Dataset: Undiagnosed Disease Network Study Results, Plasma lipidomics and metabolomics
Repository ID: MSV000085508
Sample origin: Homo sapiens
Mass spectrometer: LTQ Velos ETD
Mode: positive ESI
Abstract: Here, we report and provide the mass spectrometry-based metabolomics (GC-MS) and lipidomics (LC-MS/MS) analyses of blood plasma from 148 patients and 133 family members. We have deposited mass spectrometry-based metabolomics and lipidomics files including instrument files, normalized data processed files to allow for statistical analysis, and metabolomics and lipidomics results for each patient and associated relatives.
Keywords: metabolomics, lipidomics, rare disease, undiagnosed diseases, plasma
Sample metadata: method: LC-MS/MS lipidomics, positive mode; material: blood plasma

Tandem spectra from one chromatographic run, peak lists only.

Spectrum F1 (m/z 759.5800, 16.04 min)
MZ         height
750.6614   0.185
742.6683   0.398
741.7165   1.000
741.1006   0.304
729.4626   0.297
701.6225   0.697
700.6595   0.640
699.8041   0.678
699.1308   0.193
671.4987   0.343
629.4479   0.786
618.6838   0.355
587.5027   0.191
574.6036   0.237
571.4485   0.187
557.3372   0.187
515.3591   0.235
505.2650   0.315
504.2518   0.379
503.1558   0.605
485.4506   0.194
457.3792   0.181
431.1873   0.225
430.1692   0.191
429.3050   0.178
283.1860   0.189
282.1121   0.296
281.0192   0.428

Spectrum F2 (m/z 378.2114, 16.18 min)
MZ         height
361.2082   0.724
360.2783   1.000
359.2753   0.152
343.2657   0.102
342.2880   0.176
332.3232   0.067
319.1948   0.089
318.2278   0.253
248.1820   0.274
191.1500   0.072
171.1370   0.086
167.1418   0.069
157.1542   0.259
155.0633   0.150
153.1653   0.066
141.0980   0.235
139.0998   0.089
138.1287   0.069
137.1066   0.120
123.1178   0.273
117.0891   0.075
115.0613   0.411
113.0892   0.319
111.1350   0.248
109.1352   0.138
101.0859   0.252
99.1122    0.631
85.1059    0.145

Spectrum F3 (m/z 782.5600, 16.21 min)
MZ         height
782.5629   0.046
186.0672   0.043
185.0350   0.181
184.0630   1.000

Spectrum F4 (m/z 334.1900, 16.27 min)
MZ         height
317.2240   1.000
316.3027   0.746
299.1079   0.272
292.2035   0.119
274.2176   0.098
270.2671   0.084
243.1952   0.069
215.1795   0.127
204.1874   0.144
183.1445   0.073
171.1435   0.292
169.0983   0.213
167.1228   0.231
159.1188   0.076
157.0159   0.173
155.1629   0.102
153.0380   0.078
151.1272   0.082
149.0067   0.114
141.1843   0.088
131.0167   0.074
127.1691   0.150
125.0557   0.077
115.1194   0.246
113.0503   0.319
111.1363   0.175
101.0527   0.278
97.1331    0.366

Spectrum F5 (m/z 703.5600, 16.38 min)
MZ         height
685.5787   0.117
684.5764   0.074
186.0344   0.086
185.0592   0.252
184.0346   1.000

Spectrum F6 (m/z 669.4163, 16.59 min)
MZ         height
652.5551   0.188
651.4354   0.485
611.3737   1.000
609.4797   0.201
595.4793   0.108
593.4401   0.084
581.3782   0.139
539.3810   0.343
537.4319   0.133
531.5477   0.080
483.3313   0.104
479.3837   0.094
453.3060   0.073
451.2304   0.103
439.2581   0.123
436.2192   0.155
435.4843   0.079
425.2707   0.100
423.3183   0.120
381.2477   0.110
367.1816   0.082
353.2307   0.081
312.2895   0.085
311.3252   0.253
291.1239   0.115
283.2856   0.124
251.1646   0.091
249.1812   0.074

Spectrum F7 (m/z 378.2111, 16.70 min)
MZ         height
363.2359   0.151
361.2062   0.816
360.2698   1.000
343.2857   0.218
332.3650   0.091
319.2328   0.080
318.1287   0.262
303.1274   0.059
290.3232   0.063
286.1805   0.062
248.2348   0.234
231.1645   0.103
195.1775   0.106
181.0790   0.067
171.0845   0.088
165.1664   0.085
157.0590   0.386
155.0722   0.067
153.1552   0.071
142.1354   0.085
141.1191   0.277
137.1727   0.143
125.1375   0.076
115.0620   0.409
113.0448   0.438
111.0786   0.245
109.1319   0.136
101.0728   0.202

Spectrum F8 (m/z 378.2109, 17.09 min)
MZ         height
361.3112   0.815
360.2321   1.000
359.2737   0.083
343.2402   0.191
332.2894   0.128
320.3210   0.083
318.3372   0.229
316.2320   0.060
248.1179   0.333
231.2088   0.066
191.1984   0.062
179.1478   0.063
171.1610   0.072
157.1408   0.420
153.1243   0.080
151.1844   0.062
142.1687   0.076
141.0757   0.154
137.1619   0.074
123.1060   0.280
115.1077   0.346
113.0809   0.267
111.0768   0.210
101.1181   0.152
99.0505    0.506
97.0600    0.172
95.0973    0.134
83.0739    0.073

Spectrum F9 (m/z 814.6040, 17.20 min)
MZ         height
814.5972   0.072
755.4583   0.121
631.4685   1.000
609.4836   0.193
513.2316   0.044
184.0728   0.345
146.9816   0.469

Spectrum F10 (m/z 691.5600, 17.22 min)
MZ         height
186.0773   0.115
185.0766   0.270
184.0729   1.000

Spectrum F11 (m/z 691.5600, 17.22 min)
MZ         height
673.5916   0.139
672.6301   0.042
593.5130   0.054
186.0264   0.107
185.0497   0.275
184.0274   1.000

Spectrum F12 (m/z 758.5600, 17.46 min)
MZ         height
186.0370   0.064
185.0577   0.246
184.0766   1.000

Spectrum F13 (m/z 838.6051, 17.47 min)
MZ         height
820.5563   0.070
780.7124   0.282
779.6854   0.110
778.6038   0.265
653.5862   1.000
524.3641   0.061
502.4244   0.070

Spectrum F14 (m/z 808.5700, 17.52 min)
MZ         height
185.0432   0.182
184.0566   1.000

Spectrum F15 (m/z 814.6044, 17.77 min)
MZ         height
814.5930   0.249
629.5445   0.065
503.3347   0.062
502.3250   0.174
342.3083   0.051
195.0994   0.041
184.0729   1.000
95.0854    0.046

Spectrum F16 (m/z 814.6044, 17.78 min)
MZ         height
797.7368   0.110
796.7764   0.083
779.7595   0.048
756.6757   1.000
755.6274   0.108
754.7329   0.074
687.1273   0.040
674.4678   0.066
673.6176   0.224
629.6302   0.666
628.6550   0.113
627.7206   0.092
503.4869   0.046
502.4414   0.084
184.1810   0.072

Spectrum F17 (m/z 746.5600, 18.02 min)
MZ         height
622.5867   0.064
186.0433   0.065
185.0518   0.230
184.1125   1.000

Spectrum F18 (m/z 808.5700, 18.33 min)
MZ         height
185.0498   0.158
184.0893   1.000

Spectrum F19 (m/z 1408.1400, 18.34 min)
MZ         height
888.6560   0.191
887.7072   0.839
886.7798   0.628
718.6537   0.045
705.5554   0.218
704.6202   1.000
703.7144   0.888

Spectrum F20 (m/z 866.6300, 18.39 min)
MZ         height
848.7327   0.153
829.5236   0.048
828.6475   0.117
808.6296   1.000
807.5695   0.170

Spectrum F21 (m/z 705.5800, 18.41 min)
MZ         height
186.0773   0.100
185.0766   0.247
184.0730   1.000

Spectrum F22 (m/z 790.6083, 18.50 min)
MZ         height
732.6351   1.000
731.7643   0.047
730.6306   0.043
649.4850   0.142
184.0523   0.304

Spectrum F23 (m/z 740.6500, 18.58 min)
MZ         height
722.7690   0.146
710.9055   0.114
599.5635   0.058
186.0567   0.082
185.0732   0.237
184.0869   1.000

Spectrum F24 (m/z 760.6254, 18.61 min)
MZ         height
701.5546   0.373
577.5620   1.000
185.0767   0.073
184.0731   0.327
146.9816   0.112

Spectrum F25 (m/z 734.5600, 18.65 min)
MZ         height
186.0595   0.115
185.0494   0.292
184.0370   1.000

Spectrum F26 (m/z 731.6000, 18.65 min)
MZ         height
713.6840   0.143
682.2642   0.042
186.0573   0.102
185.0633   0.281
184.0888   1.000

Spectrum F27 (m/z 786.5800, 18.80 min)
MZ         height
743.5208   0.204
645.5619   0.139
187.0581   0.059
186.0759   0.351
185.0624   0.416
184.0427   1.000

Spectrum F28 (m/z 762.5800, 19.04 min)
MZ         height
187.0809   0.110
186.0774   0.479
185.0766   0.458
184.0730   1.000
124.9995   0.042

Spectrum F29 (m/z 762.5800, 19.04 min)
MZ         height
187.0515   0.125
186.0584   0.478
185.0421   0.454
184.0432   1.000

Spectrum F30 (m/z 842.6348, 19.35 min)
MZ         height
824.6126   0.048
783.4949   0.102
659.5001   1.000
637.5157   0.229
339.7601   0.041
239.7449   0.050
184.0728   0.639
146.9814   0.417
120.9603   0.040
